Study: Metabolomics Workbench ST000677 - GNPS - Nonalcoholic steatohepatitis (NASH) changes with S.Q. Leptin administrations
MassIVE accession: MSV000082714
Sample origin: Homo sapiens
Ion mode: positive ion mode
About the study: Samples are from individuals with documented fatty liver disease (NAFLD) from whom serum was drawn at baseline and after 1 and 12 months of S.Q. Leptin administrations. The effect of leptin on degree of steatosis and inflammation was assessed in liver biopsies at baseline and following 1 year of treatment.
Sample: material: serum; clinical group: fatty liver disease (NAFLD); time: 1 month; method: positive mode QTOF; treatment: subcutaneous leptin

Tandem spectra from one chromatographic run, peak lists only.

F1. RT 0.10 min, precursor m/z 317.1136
strong (>30%): 256.9608 317.1151
medium (5-30%): 86.0976 128.9537 246.0791 300.2600
weak (<5%): 58.0670 59.0600 88.1148 98.9738 196.9160 196.9712 210.9941 256.8861 258.2468 258.2600 264.1642 272.0926 274.0601 282.2512 298.8996 300.1256

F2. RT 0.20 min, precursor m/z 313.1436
strong (>30%): 91.0536 149.0206 205.0820 313.1396
weak (<5%): 239.0667

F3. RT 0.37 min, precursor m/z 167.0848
strong (>30%): 152.0597 165.0674 167.0828
medium (5-30%): 115.0527 128.0601 141.0676 151.0517 164.0594
weak (<5%): 139.0519 149.0210 150.0436 163.0515

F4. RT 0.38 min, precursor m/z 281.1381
strong (>30%): 149.0225 150.0264 151.0280 263.1289 281.1348
medium (5-30%): 55.0561 83.0858 123.0305 129.0937 135.0415 198.9930 206.0863 206.0989 207.0926 235.1282
weak (<5%): 57.0740 122.0304 205.0850 221.0726 221.1376 245.1105 246.1511

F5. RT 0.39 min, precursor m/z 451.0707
strong (>30%): 287.0649 451.0721
medium (5-30%): 286.9717
weak (<5%): 204.9675 369.0638

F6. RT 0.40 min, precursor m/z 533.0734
strong (>30%): 287.0656 451.0709
medium (5-30%): 286.9712 369.0685 450.9781 533.0731
weak (<5%): 186.9938 204.9688 268.9990 284.9717 308.9341 368.9765 472.9447

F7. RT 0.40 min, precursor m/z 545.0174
strong (>30%): 135.0025 299.0094 463.0165 545.0146
medium (5-30%): 268.9985 303.1216 381.0138 381.0829
weak (<5%): 186.9949 217.0075 217.0816 267.1221 299.0895 299.1231 347.0842 381.1276 381.1980 433.0062 463.1145 463.2758 485.1542 485.2653

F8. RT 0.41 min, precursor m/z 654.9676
strong (>30%): 654.9589
medium (5-30%): 186.9965 244.9522 268.9979 287.0657 408.9548 433.0088 490.9647 515.0049
weak (<5%): 284.9676 303.0351 409.0972 409.1424 451.0656 490.9968 530.9772 532.9553 572.9612 572.9845 573.0729 595.0612 595.1310

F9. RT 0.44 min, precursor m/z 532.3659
strong (>30%): 532.3672
medium (5-30%): 515.3431
weak (<5%): 89.0600 133.0869 147.0995 191.1288 202.9640 203.9732 235.1521 253.1357 284.9734 285.9563 285.9740 308.9374 433.0157 439.2976 450.1520 457.3204 472.1039 479.3171 524.3250 530.6622

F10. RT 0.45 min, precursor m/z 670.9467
strong (>30%): 670.9462
medium (5-30%): 425.1347
weak (<5%): 133.0846 205.1447 235.1529 260.9328 292.9692 391.1396 391.1761 409.1652 427.1337 485.0012 565.0750 566.9980 589.0349 611.0034 611.1017 611.1495 611.2518 622.3758 629.9078 669.2855

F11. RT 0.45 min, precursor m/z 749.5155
strong (>30%): 749.5208
medium (5-30%): 409.1598 425.1396
weak (<5%): 89.0611 133.0877 189.1509 363.1336 363.2237 410.1649 425.2689 469.1613 643.1643 667.4136 667.4527 689.1209 689.1601 689.2148 689.4112 740.9938 741.0471 746.7791 747.1394

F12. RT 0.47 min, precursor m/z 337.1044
strong (>30%): 59.0628 337.1058
medium (5-30%): 186.9948 255.0771 255.1081 255.1215 255.1407 268.9958 279.0352 279.0965 305.1752 319.2152 319.2578
weak (<5%): 88.1155 128.9539 254.9732 255.0150 277.1505 279.0888 283.2143 305.1267 305.2224

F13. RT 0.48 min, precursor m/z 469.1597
strong (>30%): 469.1621
medium (5-30%): 398.3173 409.1654 416.3189 452.1703
weak (<5%): 83.0609 332.1348 334.2417 349.1683 351.1729 388.1949 395.1255 396.0968 407.0308 410.1629 415.3170 433.3203 434.3290 451.1367 451.2712 451.3325 452.3329

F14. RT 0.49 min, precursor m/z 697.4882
strong (>30%): 697.4864
medium (5-30%): 409.1647 425.1361
weak (<5%): 59.0524 101.0938 133.0853 145.1211 147.1044 159.1368 177.1158 191.1305 310.1988 311.1609 311.1902 311.2098 410.1707 411.1592 437.2095 453.1703 688.9727 689.0073 695.2702

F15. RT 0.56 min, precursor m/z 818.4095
strong (>30%): 387.1813 415.2127 432.2393
medium (5-30%): 119.0862 281.1385 404.2090 818.4131
weak (<5%): 135.0806 267.1246

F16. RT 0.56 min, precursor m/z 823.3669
strong (>30%): 437.1949
medium (5-30%): 409.1633 823.3673

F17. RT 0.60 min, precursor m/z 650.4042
strong (>30%): 219.1737 650.4047
medium (5-30%): 415.2114
weak (<5%): 119.0854 203.1424 264.1762 432.2393 648.3198

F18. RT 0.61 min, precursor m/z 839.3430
strong (>30%): 453.1670
medium (5-30%): 425.1346 839.3428
weak (<5%): 437.1909

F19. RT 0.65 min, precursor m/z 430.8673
strong (>30%): 133.0646 297.1346 395.2919
medium (5-30%): 105.0686 119.0854 159.1127 177.1252 269.1872 279.1240 297.2223 367.2966 377.2921 395.3132 413.1953 413.3122 414.2008 414.2245 415.2174
weak (<5%): 97.0644 120.0880 133.0993 171.1158

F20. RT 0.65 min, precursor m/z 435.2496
strong (>30%): 418.2200
medium (5-30%): 119.0856 120.0887 121.0924 135.0802 136.0835 229.0027 435.2455
weak (<5%): 107.0865 137.0873 183.0401 282.1426 283.1437 284.1438 400.2070 417.2166

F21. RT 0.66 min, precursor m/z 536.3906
strong (>30%): 536.3887
medium (5-30%): 519.1895 527.8788 528.3815
weak (<5%): 59.0521 87.0825 89.0607 101.0970 103.0745 119.0843 133.0878 145.1217 147.0997 159.1361 191.1270 249.1757 281.0546 407.2972 454.1577 454.1825 519.1292 519.2260

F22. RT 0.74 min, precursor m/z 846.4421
strong (>30%): 415.2123 432.2387
medium (5-30%): 119.0863 281.1395 846.4432
weak (<5%): 135.0810 295.1187 397.2022

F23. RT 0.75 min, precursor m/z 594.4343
strong (>30%): 594.4304
medium (5-30%): 577.1451 585.9136
weak (<5%): 59.0509 87.0834 88.1136 89.0622 131.1044 133.0868 145.1242 147.1033 159.1393 161.1170 177.1167 180.1457 191.1267 203.1632 217.1835 484.3593 532.3152 577.3796 586.4062

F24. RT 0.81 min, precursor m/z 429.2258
strong (>30%): 119.0852 429.2266
medium (5-30%): 133.1024 313.1224 369.1866
weak (<5%): 59.0629 83.0535 105.0725 133.0662 135.0797 149.1027 175.0141 227.0422 281.1313 295.1451 309.1720 393.3265 411.1960 411.2303 411.2990 411.3242 412.3180

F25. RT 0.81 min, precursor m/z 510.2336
strong (>30%): 451.1649 493.2117
medium (5-30%): 331.1314 377.0930 387.1942 395.1025 433.1544 510.2383
weak (<5%): 313.1262 475.3760

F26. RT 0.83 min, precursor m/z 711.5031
strong (>30%): 416.2141 711.5039
medium (5-30%): 119.0847 415.2106 433.2447 437.1936
weak (<5%): 89.0586 103.0778 135.0810 159.1391 177.1077 189.1507 203.1686 279.1623 280.1601 281.1364 282.1404 397.1847 432.2340 432.2538 658.4641 702.9927

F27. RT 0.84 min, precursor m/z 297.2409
strong (>30%): 149.0231 150.0267 280.1625
medium (5-30%): 133.0629 205.0813 206.0928 279.2306 281.0493 297.2429
weak (<5%): 69.0736 81.0742 95.0839 135.1164 137.0916 151.1187 191.1753 205.0929 209.1914 233.2278 243.2144 261.2234 279.1637

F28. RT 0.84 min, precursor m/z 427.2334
strong (>30%): 427.2335
medium (5-30%): 59.0632 410.3203
weak (<5%): 89.0595 103.0759 119.0859 129.0887 133.0937 159.1392 160.1401 173.1544 174.1516 185.1234 218.1837 234.1534 313.1159 324.3243 363.3273 373.3066 391.3120 409.2906 409.3220

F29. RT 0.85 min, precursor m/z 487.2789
strong (>30%): 487.2786
medium (5-30%): 59.0622
weak (<5%): 73.0775 88.1130 119.0861 281.2357 416.3235 416.3571 416.3782 427.1995 434.3745 452.3606 469.3181 469.3426 470.3622 470.3930 485.7599

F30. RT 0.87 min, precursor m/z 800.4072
strong (>30%): 369.1824 386.2094 415.2114 432.2408 800.4109
medium (5-30%): 119.0858 313.1188
weak (<5%): 133.0903 145.1193 147.1012 159.1368 191.1237 203.1633 281.1351 399.1956 449.1426 783.3895 791.5383 791.5957 797.4877 797.5276

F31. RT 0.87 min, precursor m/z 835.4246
strong (>30%): 421.2156 437.1935
weak (<5%): 420.2125

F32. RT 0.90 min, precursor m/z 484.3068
strong (>30%): 88.1132 467.3639 484.3057
medium (5-30%): 159.1371 173.1524 217.1813 403.3564 413.3393 431.3510 449.3624
weak (<5%): 59.0504 100.1129 103.0782 115.1129 149.1349 175.1442 231.1960 273.2547 275.2195 291.2309 389.3376 395.3245

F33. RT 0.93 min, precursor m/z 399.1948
strong (>30%): 343.1315 399.1955
medium (5-30%): 119.0866 227.0447 235.1456 287.0698
weak (<5%): 83.0497 120.0876 157.1038 175.0161 283.1126 299.1681 338.9588 339.2019 341.2095 342.0456 364.2885 381.3053

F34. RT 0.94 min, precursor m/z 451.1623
strong (>30%): 451.1666
medium (5-30%): 119.0861 175.0139 331.1300 377.0982 387.1953 395.1034 415.3658 433.1550 434.1779
weak (<5%): 120.0907 165.0333 231.0786 275.0620 321.0301 321.2287 339.0369 391.1653 398.3171 416.3178 416.3321 434.2839

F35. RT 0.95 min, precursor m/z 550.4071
strong (>30%): 550.4066
medium (5-30%): 505.2346 515.3760 533.3859 541.8965
weak (<5%): 105.0685 115.1112 133.0844 145.1244 159.1375 265.1084 399.1401 437.2003 449.1617 461.3499 494.1830 494.2061 494.2175 497.3639 514.3629 515.3485 542.3937

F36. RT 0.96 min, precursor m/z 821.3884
strong (>30%): 407.1818 437.1935 821.3831
medium (5-30%): 804.5730
weak (<5%): 159.1394 479.2314 818.9694

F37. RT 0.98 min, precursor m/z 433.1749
strong (>30%): 119.0855 416.2149
medium (5-30%): 120.0882 133.0654 135.0798 136.0831 281.1394 282.1414 415.2099 433.1810
weak (<5%): 107.0857 134.0679 392.1745 398.2052

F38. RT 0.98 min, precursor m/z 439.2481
strong (>30%): 119.0857 261.1149 439.2478
medium (5-30%): 111.0464 133.0634 319.1554 385.3000 403.3261 421.3385
weak (<5%): 59.0618 83.0519 85.0312 91.0542 113.0601 129.0517 171.1156 199.1098 305.1241 305.1708 305.1777 375.3208 421.3857

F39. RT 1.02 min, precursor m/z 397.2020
strong (>30%): 119.0860 263.1285 397.2031
medium (5-30%): 337.2102
weak (<5%): 59.0632 69.0354 83.0494 95.0515 107.0845 111.0536 117.0704 129.0522 133.0625 135.0780 135.0885 157.0969 199.1152 207.0970 261.1142 278.0945 362.2874 388.7948

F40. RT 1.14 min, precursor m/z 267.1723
strong (>30%): 98.9849 155.0478 267.1758
medium (5-30%): 164.9553 211.1090
weak (<5%): 80.9759 119.0849

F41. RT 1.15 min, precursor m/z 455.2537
strong (>30%): 59.0626 455.2505
medium (5-30%): 446.8326
weak (<5%): 159.1379 203.1639 223.1572 335.1504 335.1826 365.2560 391.3689 395.3574 400.3317 401.3333 401.3483 402.3368 419.3575 420.3499 437.3084 437.3515 438.3501

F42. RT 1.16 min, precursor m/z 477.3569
strong (>30%): 477.3521
medium (5-30%): 468.8431
weak (<5%): 59.0524 101.0616 103.0787 147.1035 159.1378 191.1322 219.1758 237.1691 319.2610 399.3232 417.3401 419.1880 431.3887 441.3584 441.3798 459.3512 459.3754 459.3946 460.2626 460.3197

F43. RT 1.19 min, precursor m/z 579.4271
strong (>30%): 301.1406 579.4269
medium (5-30%): 521.3522 570.9075
weak (<5%): 59.0603 133.0867 147.0981 159.1391 184.0710 203.1649 300.2003 365.2445 393.0985 393.2933 395.0905 449.1573 452.1641 517.2633 519.1512 561.4277 562.2703 577.5744

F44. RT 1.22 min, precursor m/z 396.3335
strong (>30%): 379.3037 396.3278
medium (5-30%): 89.0605 100.1096 133.0871 229.2134 239.1412 239.1521 273.2393
weak (<5%): 71.0868 85.1033 88.1132 177.1161 263.1318 297.2567 361.1872 378.2865

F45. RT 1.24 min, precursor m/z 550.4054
strong (>30%): 533.2556 550.4053
medium (5-30%): 119.0852 272.2568 399.1838 491.2725 533.3840 541.8827
weak (<5%): 115.1107 119.0510 159.1356 173.1535 205.1467 237.1657 265.1095 393.2819 449.1494 477.2228 491.2939 515.3616 515.3958 541.9081

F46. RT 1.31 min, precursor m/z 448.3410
strong (>30%): 431.1750 448.3422
medium (5-30%): 223.0512 375.1136
weak (<5%): 271.2055 279.1166 319.0514 335.1785

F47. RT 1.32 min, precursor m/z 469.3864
strong (>30%): 415.3578 433.3698 469.3896
medium (5-30%): 59.0635 109.0983 221.1872 245.1193 321.2176 349.3279 367.3487 391.3541 391.3757 397.3514 405.3756 409.1526 416.3210 416.3750 434.3541 451.3373 451.3812 452.3339 452.3737

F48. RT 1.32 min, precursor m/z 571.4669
strong (>30%): 571.4664
medium (5-30%): 59.0622 184.0737 554.4351
weak (<5%): 101.1095 104.1068 227.2008 293.2129 301.1396 509.3431 510.2194 511.3423 512.2379 518.3895 535.4172 535.4613 536.3890 536.4154 542.3157 553.3264 553.3622 553.4138

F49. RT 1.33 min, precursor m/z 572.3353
strong (>30%): 184.0730 572.3348
weak (<5%): 59.0637 239.1646 501.3903 519.4086 537.3890 537.4103 555.4068 555.4333

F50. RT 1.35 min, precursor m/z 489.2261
strong (>30%): 489.2248
medium (5-30%): 59.0630 416.2190 472.2764
weak (<5%): 107.0827 119.0862 120.0880 133.0646 134.0693 135.0778 231.1030 249.1110 250.1160 282.1414 384.1877 415.2014 416.1999 418.3822 431.1577 431.1786 471.3564 472.2538

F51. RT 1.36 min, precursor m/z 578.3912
strong (>30%): 520.3401
medium (5-30%): 184.0731 502.3284 578.3928
weak (<5%): 104.1071

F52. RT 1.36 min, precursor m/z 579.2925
strong (>30%): 521.3438
medium (5-30%): 184.0727 301.1400 503.3322 520.3375
weak (<5%): 579.2932

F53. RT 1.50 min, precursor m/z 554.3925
strong (>30%): 184.0731 496.3404
medium (5-30%): 554.3936
weak (<5%): 478.3307 519.4039 537.4180

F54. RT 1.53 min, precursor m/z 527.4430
strong (>30%): 527.4405
medium (5-30%): 59.0634
weak (<5%): 301.1453 313.2713 474.3683 474.3981 486.2855 492.3806 510.3931 525.7763

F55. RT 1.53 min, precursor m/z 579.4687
strong (>30%): 301.1414
medium (5-30%): 519.3306 521.3450
weak (<5%): 460.2466 520.3408

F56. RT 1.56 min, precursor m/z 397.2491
strong (>30%): 59.0618 397.2518
medium (5-30%): 119.0881 133.0624 135.0780 207.1008 263.1219 379.3250
weak (<5%): 55.0599 119.0242 119.0348 133.1025 143.0838 145.0965 171.1182 212.1491 230.1588 277.2076 279.1555 361.3035

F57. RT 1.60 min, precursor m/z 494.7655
strong (>30%): 435.1705 476.3857 477.2079 477.2243 477.3864
medium (5-30%): 183.0456 184.0726 184.0829 229.0070 379.1083 413.3362 423.3532 436.1750 441.3687 476.3645 478.2435 478.3268
weak (<5%): 55.0594 59.0628

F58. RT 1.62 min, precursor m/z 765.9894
strong (>30%): 518.3211
medium (5-30%): 459.2481 519.3251 765.9865

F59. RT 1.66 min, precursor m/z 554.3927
strong (>30%): 496.3392
medium (5-30%): 184.0731 478.3287 554.3929
weak (<5%): 104.1073

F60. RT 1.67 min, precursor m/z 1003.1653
strong (>30%): 1003.1592
medium (5-30%): 496.3389 991.6736 992.6761
weak (<5%): 459.2480 478.3238 497.3410 518.3208 519.3193 755.4899
